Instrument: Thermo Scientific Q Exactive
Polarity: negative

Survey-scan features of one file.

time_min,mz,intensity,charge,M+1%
17.28,142.074,7.1e5,-,-
17.28,717.966,7.0e5,1,37
17.28,669.479,6.9e5,-,-
17.28,804.463,3.3e5,-,-
17.28,591.992,3.1e5,-,-
17.28,720.950,2.9e5,-,-
17.28,140.009,2.7e5,-,-
17.28,529.986,2.6e5,-,-
17.30,223.148,8.5e5,-,-
17.30,305.228,7.5e5,-,-
17.30,468.946,5.3e5,-,-
17.30,387.319,4.4e5,-,-
17.30,181.087,3.2e5,-,-
17.30,729.976,3.0e5,-,-
17.30,605.017,2.6e5,-,-
17.31,263.148,3.1e5,-,-
17.31,307.997,3.0e5,-,-
17.31,412.992,3.0e5,-,-
17.31,486.983,2.8e5,-,-
17.31,951.995,2.7e5,-,-
17.31,144.024,5.4e5,-,-
17.31,659.001,4.6e5,-,-
17.31,676.994,3.3e5,-,-
17.31,551.445,3.2e5,-,-
17.31,227.087,3.1e5,-,-
17.32,78.959,1.0e6,-,-
17.32,82.003,8.2e5,-,-
17.32,554.015,5.1e5,-,-
17.32,955.987,4.3e5,-,-
17.32,534.995,4.0e5,-,-
17.32,817.009,4.0e5,-,-
17.32,791.982,1.2e6,2,59
17.32,778.992,9.9e5,-,-
17.32,606.972,4.3e5,-,-
17.32,852.952,4.2e5,-,-
17.32,283.962,3.5e5,-,-
17.32,882.473,3.4e5,-,-
17.33,594.990,1.2e6,2,37
17.33,304.820,8.9e5,-,-
17.33,665.485,5.4e5,-,-
